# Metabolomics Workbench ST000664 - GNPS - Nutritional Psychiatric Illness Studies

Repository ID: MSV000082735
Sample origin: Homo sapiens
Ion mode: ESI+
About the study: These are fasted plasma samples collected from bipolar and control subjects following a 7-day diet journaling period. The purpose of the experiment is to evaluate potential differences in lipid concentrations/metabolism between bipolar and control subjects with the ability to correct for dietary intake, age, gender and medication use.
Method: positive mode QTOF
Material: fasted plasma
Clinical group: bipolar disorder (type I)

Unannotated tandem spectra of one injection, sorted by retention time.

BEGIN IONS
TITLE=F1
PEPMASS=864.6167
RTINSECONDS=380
184.0731 13
806.5671 100
864.6229 15
END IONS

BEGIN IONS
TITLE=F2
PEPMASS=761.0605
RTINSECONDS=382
86.0977 2
125.0000 4
184.0735 100
185.0763 33
186.0778 15
758.1282 3
758.5616 2
END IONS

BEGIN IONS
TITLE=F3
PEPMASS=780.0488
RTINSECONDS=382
184.0738 61
185.0755 8
597.4879 4
721.4753 6
758.5682 74
759.5710 100
760.5728 46
END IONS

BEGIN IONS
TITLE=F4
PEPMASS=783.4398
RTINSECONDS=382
86.0979 3
125.0001 7
184.0735 100
185.0762 38
496.3389 2
497.3408 3
781.0558 12
END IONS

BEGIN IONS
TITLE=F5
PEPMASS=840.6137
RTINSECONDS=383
184.0734 13
655.5645 5
782.5669 100
840.6104 21
END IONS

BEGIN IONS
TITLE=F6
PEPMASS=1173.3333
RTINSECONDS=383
184.0720 12
721.4919 5
758.5707 51
759.5744 16
780.5545 23
781.5429 7
782.5659 100
783.5756 18
804.5493 16
805.5583 20
806.5645 34
808.5627 4
830.5763 10
1173.3329 30
END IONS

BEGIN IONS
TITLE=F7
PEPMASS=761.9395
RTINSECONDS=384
124.9999 3
184.0736 100
185.0765 44
186.0780 32
187.0804 4
759.1350 4
END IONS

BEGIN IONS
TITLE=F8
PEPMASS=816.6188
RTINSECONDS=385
184.0736 14
758.5663 100
816.6191 14
END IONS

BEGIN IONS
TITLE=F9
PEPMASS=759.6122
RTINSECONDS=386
86.0981 5
125.0006 11
184.0732 100
184.8508 5
184.8677 2
184.9631 6
185.0755 39
496.3367 2
497.3423 5
503.3311 3
576.5035 3
757.1348 22
END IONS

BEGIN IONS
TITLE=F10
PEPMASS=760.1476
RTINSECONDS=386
86.0979 3
125.0002 6
184.0731 100
185.0761 32
186.0776 6
757.1262 3
END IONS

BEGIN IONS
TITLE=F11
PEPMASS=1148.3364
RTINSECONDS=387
184.0735 6
597.4816 4
721.4712 8
758.5645 76
759.5645 8
780.5450 100
781.5452 7
1148.3348 24
END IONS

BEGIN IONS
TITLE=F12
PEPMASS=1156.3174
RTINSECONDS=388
184.0722 8
758.5635 70
759.5657 100
760.5708 65
761.5702 23
762.5845 3
1156.3152 62
END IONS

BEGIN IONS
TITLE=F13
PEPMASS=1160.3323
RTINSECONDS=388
184.0727 8
597.4756 4
721.4704 8
745.4713 4
758.5689 69
759.5508 5
759.5758 4
760.5847 3
780.5462 100
781.5460 23
782.5653 39
783.5839 3
804.5493 41
1160.3276 55
END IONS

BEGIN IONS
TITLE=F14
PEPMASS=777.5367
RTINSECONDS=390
184.0726 2
478.3263 9
490.2927 1
502.3251 11
575.5001 5
637.4161 1
649.4191 4
664.2631 1
737.4432 2
758.5690 3
759.5664 2
772.5110 1
775.0775 1
777.5391 100
END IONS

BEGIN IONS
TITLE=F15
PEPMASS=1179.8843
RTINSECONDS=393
184.0736 11
758.5655 100
759.5665 46
760.5682 3
782.5653 35
783.5717 22
784.5823 61
785.5855 21
808.5819 26
809.5828 15
END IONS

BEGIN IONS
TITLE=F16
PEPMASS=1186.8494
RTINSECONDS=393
758.5642 100
759.5734 29
780.5471 45
781.5518 34
782.5688 28
784.5801 82
785.5809 33
806.5604 94
807.5622 47
808.5772 72
809.5866 24
830.5609 36
831.5742 22
1186.8490 99
END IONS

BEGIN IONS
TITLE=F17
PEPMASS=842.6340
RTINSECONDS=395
184.0736 12
784.5795 100
842.6320 14
END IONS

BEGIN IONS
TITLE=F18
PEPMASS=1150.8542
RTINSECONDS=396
184.0732 10
758.5630 100
759.5673 47
760.5704 2
784.5790 50
785.5847 25
1150.8423 2
END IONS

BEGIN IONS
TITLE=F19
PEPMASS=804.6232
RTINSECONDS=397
146.9814 4
184.0733 51
479.3285 4
528.3394 5
529.3425 4
599.5013 4
605.5442 5
621.4812 69
745.4682 54
746.5643 100
782.5746 29
783.5674 27
784.5809 68
785.5828 16
END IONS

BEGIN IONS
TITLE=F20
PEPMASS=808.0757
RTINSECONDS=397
125.0006 2
184.0731 100
624.5007 6
748.4893 6
784.5783 4
806.5620 5
808.0685 2
END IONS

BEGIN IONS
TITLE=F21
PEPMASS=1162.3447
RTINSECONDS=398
184.0720 20
731.6053 30
732.5967 18
758.5604 100
759.5667 29
780.5469 23
781.5512 22
782.5646 55
784.5844 71
785.5856 26
806.5540 26
807.5695 10
808.5786 23
1162.3524 34
END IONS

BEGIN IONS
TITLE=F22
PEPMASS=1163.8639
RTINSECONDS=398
184.0726 10
758.5634 52
759.5673 25
760.5641 2
784.5790 100
785.5826 51
786.5956 2
END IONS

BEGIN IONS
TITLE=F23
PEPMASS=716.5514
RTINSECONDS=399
184.0735 18
575.5026 62
716.5498 100
END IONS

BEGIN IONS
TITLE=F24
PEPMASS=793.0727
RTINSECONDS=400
184.0735 21
758.5652 2
784.5820 100
785.5843 5
END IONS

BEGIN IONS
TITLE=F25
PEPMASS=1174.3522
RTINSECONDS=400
184.0728 17
731.6125 11
746.5540 8
758.5634 56
759.5666 11
772.5812 22
780.5485 52
782.5678 14
784.5838 100
785.5836 15
806.5647 92
807.5643 17
808.5797 8
1174.3478 89
END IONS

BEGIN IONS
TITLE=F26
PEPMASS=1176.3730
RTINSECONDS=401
184.0731 6
758.5695 9
759.5720 7
766.5724 6
767.5789 4
782.5646 4
783.5680 3
784.5790 100
785.5843 20
786.5845 5
806.5613 2
808.5816 8
809.5845 6
810.5878 4
END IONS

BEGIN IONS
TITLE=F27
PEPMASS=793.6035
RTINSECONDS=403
184.0733 84
185.0764 9
652.5356 14
734.5594 3
735.5677 29
758.5660 5
759.5697 5
780.5467 4
784.5808 100
785.5840 90
786.5835 3
END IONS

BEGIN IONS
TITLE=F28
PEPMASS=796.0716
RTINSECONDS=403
124.9992 2
184.0734 100
623.5023 5
624.4988 4
747.4878 7
748.4921 6
758.5761 2
759.5731 2
766.5673 8
781.5541 3
784.5804 43
785.5830 36
786.5858 2
796.0683 11
END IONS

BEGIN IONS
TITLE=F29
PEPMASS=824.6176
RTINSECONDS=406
184.0733 14
766.5720 100
824.6132 30
END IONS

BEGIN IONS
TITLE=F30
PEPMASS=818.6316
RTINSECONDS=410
184.0739 16
760.5823 100
END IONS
